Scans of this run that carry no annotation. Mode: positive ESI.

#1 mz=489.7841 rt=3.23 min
173.1270 (178), 176.9503 (55), 195.1171 (60), 201.1230 (92), 225.1004 (61), 226.1188 (126), 229.1561 (433), 269.1336 (60), 269.1497 (50), 298.1604 (50), 299.1837 (54), 312.1576 (73), 323.1340 (66), 326.2084 (999), 327.2072 (268), 340.1544 (134), 349.1896 (86), 365.1450 (57), 376.1819 (60), 398.2140 (49), 453.2469 (301), 454.2466 (68)

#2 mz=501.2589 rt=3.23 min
117.0707 (47), 155.0844 (81), 173.1296 (90), 183.1560 (39), 189.1061 (44), 201.1171 (57), 202.1284 (66), 213.0904 (132), 215.1413 (62), 217.1369 (77), 226.1234 (41), 230.1147 (999), 231.1131 (60), 233.1240 (41), 252.1318 (76), 274.1272 (50), 337.2281 (71), 340.1267 (41), 348.1947 (44), 365.2257 (46), 366.1588 (51), 454.2331 (44)

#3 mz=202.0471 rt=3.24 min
155.9762 (53), 196.0927 (50), 202.0469 (999)

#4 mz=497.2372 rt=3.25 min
116.0697 (999), 136.0742 (213), 184.0675 (51), 185.0544 (62), 226.1123 (51), 230.0742 (146), 231.1089 (92), 233.1309 (69), 234.1275 (50), 244.0843 (54), 261.1231 (114), 262.1224 (65), 270.0152 (63), 279.1283 (52), 280.1375 (85), 287.1349 (50), 326.1892 (68), 328.1255 (56), 341.0988 (51), 358.1409 (69), 359.1316 (56), 376.1848 (157)

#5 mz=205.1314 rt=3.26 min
178.1256 (297), 205.1283 (999)

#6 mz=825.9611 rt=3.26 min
204.0569 (63), 212.1032 (61), 238.9627 (64), 241.9384 (68), 244.8687 (75), 261.9076 (118), 266.8799 (84), 277.0203 (61), 299.9243 (59), 315.8812 (60), 315.9102 (58), 333.9233 (72), 337.8978 (69), 345.1753 (67), 346.9583 (59), 367.6745 (67), 407.1121 (63), 433.9332 (74), 449.9191 (68), 581.9375 (65), 693.9444 (147), 825.9645 (999)

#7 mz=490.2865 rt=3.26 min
86.0870 (106), 149.0624 (91), 173.1295 (272), 198.1194 (89), 201.1233 (220), 213.1106 (91), 217.0790 (91), 226.1182 (245), 229.1498 (452), 231.1315 (88), 247.9503 (84), 265.1154 (94), 267.0175 (98), 271.1033 (105), 326.1786 (156), 326.2090 (999), 327.2091 (130), 328.2101 (119), 340.1574 (628), 367.1864 (91), 374.0482 (100), 453.2460 (206)

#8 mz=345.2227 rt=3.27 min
110.0722 (89), 116.0717 (393), 129.1023 (120), 178.1112 (83), 178.1378 (242), 211.1457 (100), 223.1550 (556), 229.1561 (999), 230.1708 (120), 231.0266 (79), 234.1239 (81), 235.1265 (28), 248.0519 (142), 251.1524 (609), 252.1535 (109), 279.1413 (142), 287.1316 (68), 305.0349 (109), 308.6747 (50), 330.1936 (81)

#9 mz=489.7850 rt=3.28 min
101.0590 (122), 165.0384 (120), 167.1159 (133), 173.1266 (515), 185.1001 (144), 185.1670 (135), 198.1123 (144), 199.1234 (131), 201.1265 (159), 226.1161 (423), 229.1195 (144), 229.1587 (489), 262.2000 (137), 295.1341 (214), 312.1351 (124), 326.1670 (225), 326.2096 (999), 327.2106 (183), 340.1746 (218), 342.1548 (137), 436.2269 (122), 453.2525 (410)

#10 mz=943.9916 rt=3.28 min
236.0621 (75), 239.0945 (69), 246.1117 (77), 257.0976 (107), 325.1974 (79), 330.1077 (87), 341.1853 (79), 428.2077 (83), 442.1842 (96), 498.4914 (59), 505.2637 (72), 532.1527 (50), 593.2077 (51), 645.3538 (59), 676.2209 (48), 735.2726 (90), 756.3198 (77), 781.4721 (46), 851.2941 (77), 899.2573 (58), 914.3046 (55), 943.9872 (999)

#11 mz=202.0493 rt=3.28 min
186.1136 (284), 202.0475 (999)

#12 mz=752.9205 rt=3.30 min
215.1383 (999), 226.1198 (292), 316.1874 (117), 331.1612 (143), 340.1646 (365), 341.1615 (163), 356.0949 (111), 453.2529 (284), 523.9734 (96), 527.2685 (99), 545.2848 (235), 551.3104 (102), 554.6443 (106), 593.3325 (125), 620.3535 (128), 653.2613 (140), 653.3607 (847), 654.3645 (221), 655.3605 (239), 658.4030 (104), 711.9553 (145), 750.3965 (104)

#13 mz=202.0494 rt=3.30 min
178.9214 (51), 178.9815 (102), 202.0499 (999)

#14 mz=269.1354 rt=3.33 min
169.0062 (76), 239.0881 (112), 251.1641 (25), 269.1354 (999)

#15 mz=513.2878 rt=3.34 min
120.0805 (23), 171.1494 (215), 172.1499 (39), 181.0983 (33), 199.1445 (205), 200.1495 (44), 208.1148 (34), 217.1323 (84), 227.1054 (53), 245.1132 (999), 246.1153 (87), 247.1157 (34), 342.1773 (84), 355.1646 (49), 356.1570 (26), 373.1709 (27), 414.2204 (41), 425.2180 (31), 427.2783 (57), 455.2621 (119), 458.2656 (35), 473.3007 (28)

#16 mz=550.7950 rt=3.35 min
116.0699 (48), 133.0610 (25), 155.0810 (38), 211.1459 (21), 213.0855 (60), 217.1336 (80), 230.1139 (999), 231.1172 (100), 232.1171 (21), 235.1417 (95), 245.1283 (47), 252.1289 (46), 263.1416 (103), 337.1921 (25), 337.2222 (96), 338.2209 (27), 360.1981 (45), 365.2236 (73), 366.2154 (30), 379.7056 (21), 497.2718 (21), 507.2508 (37)

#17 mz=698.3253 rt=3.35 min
167.0768 (232), 171.0748 (136), 189.0897 (126), 217.0807 (730), 229.1186 (135), 229.1525 (999), 235.1263 (129), 302.1471 (127), 309.1469 (194), 319.1748 (138), 343.1886 (158), 365.1801 (161), 377.2156 (151), 440.2498 (312), 462.2276 (315), 466.2059 (161), 484.2251 (145), 556.2696 (151), 575.3159 (203), 620.2828 (172), 687.2974 (127), 698.3240 (574)

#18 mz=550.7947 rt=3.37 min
116.0705 (40), 128.9290 (22), 133.0601 (33), 133.9711 (25), 136.0765 (43), 155.0820 (26), 183.1485 (38), 212.0974 (29), 213.0838 (44), 217.1380 (88), 230.1132 (999), 231.1158 (103), 235.1432 (128), 245.1176 (25), 263.1369 (142), 264.1420 (28), 302.1561 (25), 337.2213 (67), 365.2179 (98), 481.2840 (24), 507.2579 (32), 526.9927 (31)

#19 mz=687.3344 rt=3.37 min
167.0826 (75), 171.0779 (67), 185.0916 (76), 212.1066 (152), 217.0833 (181), 229.1546 (999), 230.1570 (166), 235.1058 (71), 252.0948 (66), 288.1173 (190), 314.1432 (90), 326.1833 (61), 440.2491 (447), 441.2540 (176), 446.2493 (61), 472.2079 (61), 534.2198 (102), 553.3282 (89), 601.2597 (116), 619.2862 (65), 647.3058 (59), 685.3555 (85)

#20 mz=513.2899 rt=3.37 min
120.0896 (124), 171.1428 (98), 173.1213 (70), 199.1440 (359), 235.1114 (96), 242.1466 (66), 245.0127 (70), 245.1130 (999), 246.1184 (87), 266.0851 (104), 330.2100 (106), 337.1249 (61), 342.1859 (76), 344.1837 (109), 373.1824 (80), 399.2163 (63), 417.1811 (79), 423.6537 (69), 427.2878 (70), 428.2984 (98), 455.2654 (74), 472.2979 (69)

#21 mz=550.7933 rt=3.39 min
183.1555 (181), 199.0753 (172), 208.1055 (175), 213.0585 (175), 217.1321 (159), 218.1034 (209), 230.1155 (999), 233.1492 (212), 237.1435 (200), 245.1196 (172), 247.1083 (169), 247.9366 (334), 252.1369 (212), 257.9686 (162), 263.1395 (231), 376.1786 (175), 396.1381 (162), 439.2935 (240), 483.2251 (175), 496.2583 (343), 519.4943 (169), 521.9682 (175)

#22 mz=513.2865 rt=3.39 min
120.0705 (165), 136.0755 (162), 155.0866 (177), 156.0788 (180), 169.0781 (193), 171.1515 (283), 183.1123 (177), 200.1460 (174), 219.1207 (190), 242.1509 (156), 245.1137 (999), 246.1299 (171), 254.1415 (156), 271.1508 (168), 342.1814 (215), 344.0047 (180), 344.1861 (423), 345.1517 (180), 375.2338 (174), 427.9815 (156), 432.2444 (252), 437.2210 (184)

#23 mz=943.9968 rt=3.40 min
213.1384 (94), 266.0061 (85), 300.1197 (144), 301.1935 (90), 363.9829 (116), 408.1613 (76), 411.2211 (94), 441.2260 (78), 472.2317 (80), 472.9611 (97), 524.3131 (82), 545.9376 (97), 564.2041 (106), 570.2422 (71), 601.2391 (99), 703.2100 (96), 718.3438 (78), 785.3821 (82), 827.9825 (111), 867.6443 (96), 889.0066 (82), 943.9880 (999)

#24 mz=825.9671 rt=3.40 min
159.1116 (44), 165.0439 (59), 245.9007 (54), 247.9244 (61), 259.9580 (56), 261.1609 (47), 266.8958 (51), 299.9048 (44), 321.9236 (47), 321.9437 (47), 411.9228 (66), 415.1653 (43), 432.1217 (60), 469.9199 (153), 565.9523 (41), 581.8896 (45), 581.9431 (97), 582.9053 (66), 583.9409 (67), 693.9625 (131), 822.4930 (46), 825.9656 (999)

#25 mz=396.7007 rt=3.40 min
118.0924 (330), 120.0832 (999), 122.0870 (149), 137.0747 (235), 146.0559 (223), 199.0958 (116), 205.0965 (161), 217.1292 (223), 217.1539 (223), 223.1053 (520), 227.0967 (343), 229.1555 (111), 230.1342 (165), 236.9563 (182), 266.1062 (173), 291.1001 (153), 298.1740 (314), 302.1780 (194), 326.1739 (367), 337.2060 (140), 353.0815 (231), 374.1711 (116)

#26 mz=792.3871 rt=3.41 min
171.0700 (244), 213.1314 (303), 223.0672 (262), 223.1100 (416), 227.0990 (700), 229.1576 (289), 240.1658 (276), 245.1278 (574), 286.1830 (542), 306.1211 (262), 326.1739 (999), 346.1165 (276), 353.6576 (248), 374.1847 (294), 383.2314 (402), 384.2383 (240), 395.2608 (294), 445.2391 (339), 548.2719 (678), 549.2787 (362), 563.2566 (285), 790.4157 (610)

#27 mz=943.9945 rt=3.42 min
105.0520 (71), 226.1124 (66), 245.1264 (60), 274.1359 (50), 315.1638 (44), 323.8915 (63), 333.1746 (44), 335.1796 (88), 362.9637 (46), 403.1636 (75), 430.2220 (51), 440.2596 (41), 453.2320 (55), 527.2782 (73), 539.2101 (44), 544.7306 (45), 574.1077 (43), 663.2086 (60), 683.2635 (43), 844.3306 (48), 864.8781 (40), 943.9970 (999)

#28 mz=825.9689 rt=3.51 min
202.1242 (107), 250.9119 (75), 265.9046 (95), 266.8822 (89), 272.9446 (132), 274.0893 (132), 314.1750 (84), 337.8976 (163), 360.1920 (73), 381.1688 (70), 399.2084 (78), 449.8748 (69), 459.6580 (87), 581.9229 (69), 582.9169 (90), 657.3182 (89), 687.3138 (70), 693.9630 (80), 711.9435 (88), 822.4394 (126), 823.4613 (71), 825.9730 (999)

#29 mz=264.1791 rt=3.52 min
113.0604 (999), 114.0506 (221), 117.0845 (195), 226.0195 (122), 241.0855 (210), 247.0977 (80), 247.1453 (568), 247.2501 (122), 248.1601 (195), 249.2231 (50)

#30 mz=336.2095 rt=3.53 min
86.0799 (54), 86.0974 (341), 120.0797 (999), 121.0768 (54), 123.0753 (70), 132.1002 (385), 133.1012 (136), 134.1127 (55), 167.1009 (57), 169.1314 (55), 171.1499 (384), 172.1567 (257), 178.0875 (57), 195.1109 (177), 199.1429 (256), 245.1246 (192), 266.1799 (65), 279.1703 (124), 296.1636 (58), 296.1964 (82), 314.1839 (102), 331.2268 (53)

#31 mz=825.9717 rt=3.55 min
184.1026 (66), 197.0432 (76), 234.9612 (54), 236.9646 (70), 243.8973 (53), 245.8874 (104), 247.8869 (82), 248.9170 (52), 265.8961 (66), 284.8600 (82), 337.8936 (56), 359.9259 (63), 362.1707 (57), 363.1894 (49), 418.9183 (56), 449.8522 (58), 449.9265 (55), 536.2968 (58), 581.9192 (150), 695.9384 (129), 823.4463 (93), 825.9660 (999)

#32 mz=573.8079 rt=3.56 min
98.0585 (305), 155.0683 (222), 169.1308 (206), 171.1454 (686), 199.1439 (999), 200.1497 (444), 227.0854 (325), 229.1501 (254), 245.1230 (230), 312.1897 (246), 341.2244 (226), 344.1789 (480), 360.1101 (206), 389.2049 (214), 398.2196 (258), 409.1796 (262), 458.2710 (262), 474.7594 (353), 475.2613 (266), 478.2050 (290), 494.2266 (238), 508.2357 (329)

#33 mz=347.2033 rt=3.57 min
171.1481 (999), 219.1088 (351), 240.1606 (245), 255.0668 (62), 285.1123 (274), 331.1361 (154)

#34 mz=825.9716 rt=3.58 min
164.0540 (92), 245.8956 (145), 247.8507 (57), 263.9056 (53), 265.9058 (59), 268.9200 (81), 309.9977 (56), 326.1559 (61), 337.9028 (79), 357.9070 (91), 410.1364 (53), 438.1545 (56), 451.9167 (68), 456.7438 (62), 470.1973 (62), 562.2096 (81), 581.9229 (87), 684.9784 (62), 693.9135 (88), 695.9512 (80), 712.9241 (66), 825.9696 (999)

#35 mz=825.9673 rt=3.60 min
120.0758 (53), 136.0794 (47), 230.0271 (46), 245.8958 (65), 263.1314 (61), 263.8919 (75), 265.9080 (55), 279.8622 (58), 303.0370 (67), 317.9497 (49), 333.9176 (50), 337.9020 (64), 341.1737 (55), 447.9274 (68), 469.9279 (85), 562.9369 (65), 581.9312 (126), 584.9201 (48), 643.3760 (48), 821.9294 (54), 823.0057 (59), 825.9649 (999)

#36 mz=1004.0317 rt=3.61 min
186.0797 (139), 340.6850 (139), 343.1235 (122), 352.0542 (97), 415.2025 (116), 452.6717 (108), 519.1608 (94), 531.1812 (82), 537.2291 (68), 642.2883 (99), 662.2355 (170), 678.9373 (82), 698.3975 (133), 713.9385 (97), 718.3491 (114), 832.2989 (125), 921.9913 (94), 943.9241 (122), 943.9890 (999), 944.9899 (392), 946.9921 (122), 948.2584 (102)

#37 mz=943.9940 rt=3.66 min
245.1255 (71), 258.1329 (63), 270.1220 (60), 307.1219 (71), 354.1596 (71), 367.7106 (82), 369.1808 (76), 413.2395 (74), 417.0487 (49), 431.9239 (65), 456.2810 (87), 471.6625 (78), 509.0455 (82), 540.2404 (57), 560.5342 (65), 623.0159 (65), 661.2686 (62), 724.1016 (106), 730.4202 (47), 884.2670 (95), 940.4354 (76), 943.9931 (999)

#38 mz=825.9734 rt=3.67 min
195.1065 (58), 243.8925 (46), 245.8932 (74), 247.0102 (56), 247.8937 (104), 247.9195 (56), 272.1403 (45), 299.9327 (57), 357.9084 (57), 385.9485 (51), 391.0927 (53), 433.9475 (54), 449.9121 (69), 469.9116 (45), 519.2357 (46), 539.9162 (52), 559.9301 (46), 565.9669 (81), 581.9310 (101), 769.3063 (66), 824.3986 (49), 825.9660 (999)

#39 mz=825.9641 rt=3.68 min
171.1435 (76), 175.1106 (59), 217.1183 (45), 221.1072 (43), 244.1310 (45), 245.8931 (81), 248.9187 (66), 266.8788 (53), 321.9393 (45), 337.8945 (50), 357.9231 (47), 427.9270 (47), 435.9913 (48), 539.6352 (76), 549.3246 (56), 562.9474 (50), 574.3550 (47), 581.9443 (85), 583.9305 (82), 693.9557 (123), 771.8698 (52), 825.9703 (999)

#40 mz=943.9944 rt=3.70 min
218.1009 (87), 299.9442 (102), 322.8477 (64), 325.1613 (62), 338.1372 (78), 345.2011 (91), 352.9604 (102), 479.2971 (73), 527.2828 (175), 554.7971 (97), 556.1989 (62), 569.3813 (86), 591.7160 (111), 676.2916 (93), 769.3357 (73), 800.3266 (69), 807.2896 (67), 810.2038 (124), 901.9951 (69), 903.0733 (109), 940.9863 (77), 943.9955 (999)

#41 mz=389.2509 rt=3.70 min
149.0283 (79), 225.1198 (97), 231.2096 (42), 237.1008 (93), 310.8157 (42), 310.9900 (116), 327.2223 (114), 339.1716 (76), 364.8911 (148), 373.0927 (107), 389.2533 (999)

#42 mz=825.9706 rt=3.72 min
183.1488 (78), 194.9509 (50), 213.1182 (92), 214.1403 (45), 232.9202 (45), 238.9552 (56), 245.8862 (55), 261.9066 (55), 262.8915 (63), 266.8646 (56), 337.9019 (65), 353.9170 (52), 364.0743 (51), 391.2148 (47), 561.9498 (61), 579.9441 (78), 581.9321 (49), 583.9133 (46), 635.0748 (64), 693.8829 (50), 800.0908 (48), 825.9695 (999)

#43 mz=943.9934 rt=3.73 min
102.0514 (95), 168.9821 (56), 198.8909 (46), 264.0599 (66), 296.1702 (57), 323.6882 (60), 402.1092 (88), 422.2400 (18), 432.1981 (62), 458.8568 (56), 484.3352 (29), 567.2422 (87), 578.2347 (49), 606.4464 (20), 638.3307 (29), 675.6424 (45), 676.9724 (46), 902.0134 (56), 904.0154 (42), 943.9872 (999)

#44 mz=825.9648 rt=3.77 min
197.1169 (95), 204.0808 (93), 227.1069 (93), 230.1179 (89), 245.1246 (124), 265.9024 (119), 277.1545 (56), 296.1911 (111), 342.1808 (121), 344.1797 (313), 345.1799 (56), 455.2787 (94), 527.2806 (67), 583.3284 (74), 583.9413 (61), 585.3083 (67), 608.3373 (58), 693.9401 (113), 707.4137 (97), 725.4237 (400), 726.4195 (204), 825.9688 (999)

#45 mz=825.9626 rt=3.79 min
119.0900 (60), 171.1500 (54), 245.8701 (55), 247.1210 (69), 247.8936 (96), 295.0851 (56), 303.1656 (74), 337.9075 (70), 344.1789 (86), 442.6555 (54), 457.2210 (63), 470.8943 (81), 474.2242 (64), 527.0637 (68), 569.0018 (62), 583.3412 (83), 583.9274 (86), 693.9490 (67), 695.9471 (73), 704.3275 (65), 725.4242 (176), 825.9702 (999)

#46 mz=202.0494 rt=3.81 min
87.0300 (122), 174.0166 (32), 177.9790 (78), 178.9749 (129), 180.0179 (97), 185.0315 (74), 196.9379 (115), 202.0504 (999)

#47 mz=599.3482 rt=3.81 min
169.1352 (174), 195.0795 (156), 197.1063 (150), 197.1310 (110), 212.1063 (118), 217.1322 (218), 230.1085 (426), 245.1332 (128), 279.1713 (174), 296.1980 (118), 324.0177 (140), 337.1520 (108), 342.1588 (144), 384.2251 (114), 473.2821 (999), 474.2809 (488), 475.2794 (230), 481.2618 (128), 496.3114 (150), 558.0259 (130), 572.3447 (262), 580.3571 (128)

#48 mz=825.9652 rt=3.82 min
209.0930 (77), 224.9385 (111), 228.1102 (90), 245.8909 (90), 269.1724 (68), 277.9905 (76), 298.1184 (68), 341.9356 (77), 344.1708 (93), 357.8969 (69), 391.9116 (73), 395.2679 (65), 532.9387 (68), 559.9183 (65), 581.9354 (125), 583.9252 (69), 620.2662 (64), 644.0068 (107), 653.2051 (64), 693.9395 (178), 699.3044 (71), 825.9586 (999)

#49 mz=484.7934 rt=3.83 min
86.0876 (223), 132.1012 (999), 136.0730 (173), 142.9437 (170), 169.1385 (178), 173.1158 (167), 199.1108 (173), 200.1182 (229), 217.1423 (154), 233.1675 (189), 279.1722 (210), 298.1724 (707), 342.1871 (372), 345.7208 (292), 376.2227 (194), 384.8794 (215), 395.2754 (175), 397.2415 (752), 429.0277 (159), 470.3196 (199), 473.2738 (900), 478.2697 (220)

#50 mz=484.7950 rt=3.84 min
86.0963 (101), 132.1015 (999), 168.1208 (69), 169.1385 (65), 171.1145 (112), 197.1299 (157), 199.1115 (118), 279.1725 (173), 280.1676 (136), 296.1675 (80), 296.2003 (124), 297.1866 (96), 298.1496 (102), 298.1734 (127), 331.7101 (71), 342.1854 (193), 343.1889 (73), 346.7148 (76), 376.2308 (70), 397.2446 (212), 473.2792 (361), 474.2932 (106)

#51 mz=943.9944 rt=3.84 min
245.1286 (38), 271.8349 (69), 322.9417 (58), 345.1892 (134), 391.2267 (48), 462.2352 (45), 486.3146 (106), 576.3145 (16), 579.3052 (85), 595.3102 (69), 719.7696 (62), 801.8052 (51), 817.3052 (16), 828.9468 (38), 918.5046 (75), 943.9880 (999)

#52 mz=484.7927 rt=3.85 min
86.0966 (134), 87.0998 (116), 120.0780 (116), 132.0443 (99), 132.0718 (99), 132.1004 (999), 133.0854 (150), 199.1057 (213), 245.0973 (113), 279.1317 (100), 279.1738 (111), 296.1975 (250), 297.1833 (240), 298.1708 (109), 345.7142 (141), 346.2270 (123), 369.2747 (109), 381.2209 (100), 397.2429 (314), 468.3127 (115), 473.2796 (412), 474.2820 (396)

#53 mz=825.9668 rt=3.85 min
193.9641 (94), 201.9134 (74), 217.1244 (78), 231.9125 (71), 245.1304 (99), 245.8667 (82), 245.9058 (60), 254.9178 (75), 305.9213 (70), 345.9391 (68), 358.2172 (79), 360.8771 (86), 367.2715 (67), 467.9289 (148), 469.9143 (60), 549.1931 (78), 567.0634 (67), 721.6373 (79), 776.8371 (90), 789.9506 (74), 811.4525 (60), 825.9679 (999)

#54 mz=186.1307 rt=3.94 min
83.0847 (159), 95.0163 (151), 118.0761 (94), 123.1162 (120), 163.1146 (999), 164.0415 (36), 164.1163 (112), 164.1425 (42), 181.1279 (151), 181.9435 (164)

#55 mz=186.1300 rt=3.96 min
93.0383 (147), 115.9741 (137), 133.9866 (43), 145.1035 (164), 161.9856 (117), 163.0003 (194), 163.1169 (999), 164.1185 (281), 165.1144 (154), 169.1106 (124), 181.1363 (210), 182.1228 (247), 186.1281 (571)

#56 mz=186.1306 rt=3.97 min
102.0233 (324), 123.1205 (346), 145.9471 (131), 161.0959 (145), 163.0936 (193), 163.1153 (981), 168.1482 (342), 181.1261 (902), 183.1173 (219), 186.1313 (999)

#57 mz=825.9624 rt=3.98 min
215.1455 (46), 236.9567 (52), 244.2092 (53), 248.9146 (50), 266.8961 (49), 312.1082 (49), 337.8892 (56), 337.9139 (51), 360.2000 (74), 364.9215 (46), 367.9544 (49), 447.9289 (47), 451.8925 (52), 469.9138 (210), 520.2086 (47), 581.9168 (100), 582.8904 (68), 583.9129 (52), 595.4156 (60), 693.8729 (58), 693.9510 (49), 825.9636 (999)

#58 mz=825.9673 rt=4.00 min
183.9120 (47), 205.1073 (46), 211.0817 (55), 230.1025 (46), 233.9398 (47), 263.9018 (104), 265.8997 (75), 299.8972 (49), 339.9131 (53), 349.1783 (43), 351.9149 (58), 359.9032 (42), 433.9653 (47), 455.1508 (54), 467.9168 (63), 470.8932 (47), 472.2723 (55), 673.9468 (47), 680.4042 (50), 693.9380 (57), 695.9498 (51), 825.9622 (999)

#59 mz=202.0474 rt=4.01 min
115.9778 (144), 175.0003 (117), 198.8692 (76), 202.0492 (999)

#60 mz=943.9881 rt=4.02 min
208.0981 (71), 227.0972 (94), 286.1917 (72), 315.8555 (92), 328.1185 (90), 344.1763 (100), 417.1754 (143), 434.1642 (83), 525.0272 (100), 553.1241 (69), 574.9284 (98), 614.2668 (72), 619.1351 (105), 638.3549 (92), 665.3546 (90), 684.3121 (71), 865.3979 (72), 882.4982 (101), 910.3066 (74), 920.0221 (69), 921.9942 (96), 943.9919 (999)

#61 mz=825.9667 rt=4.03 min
105.9665 (65), 230.9267 (65), 273.1401 (97), 324.1621 (91), 338.8564 (72), 360.1953 (90), 377.9223 (95), 431.9477 (85), 434.9996 (66), 443.1902 (73), 447.9412 (91), 469.9213 (106), 499.9269 (62), 511.0542 (65), 581.9260 (157), 587.6830 (82), 599.8978 (69), 695.9418 (66), 759.4125 (67), 765.2878 (70), 790.0192 (70), 825.9717 (999)

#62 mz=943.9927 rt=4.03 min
183.1614 (116), 199.0872 (121), 238.0268 (98), 278.0338 (100), 284.2063 (150), 296.1740 (82), 300.1273 (91), 301.1393 (125), 316.0697 (80), 340.1515 (77), 344.1741 (228), 360.8120 (96), 370.1216 (91), 404.0944 (98), 475.9115 (77), 536.7610 (123), 537.2924 (77), 573.2579 (77), 581.7611 (84), 651.3715 (82), 841.6522 (75), 944.0003 (999)

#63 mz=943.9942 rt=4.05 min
113.0616 (144), 208.1031 (80), 245.1143 (146), 261.1380 (66), 323.8487 (116), 352.9749 (76), 374.1578 (80), 387.2002 (104), 403.0897 (72), 435.2257 (82), 473.2650 (123), 482.2443 (104), 502.6766 (80), 555.2468 (59), 599.7673 (138), 659.1822 (91), 672.9410 (63), 756.3619 (68), 867.3928 (68), 887.8799 (131), 896.3966 (83), 943.9962 (999)

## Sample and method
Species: Staphylococcus aureus
Instrument: maXis
Run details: extract: ethyl acetate/methanol 50/50, SPE Oasis HLB; material: bacterial isolate extract; clinical group: atopic dermatitis
Project: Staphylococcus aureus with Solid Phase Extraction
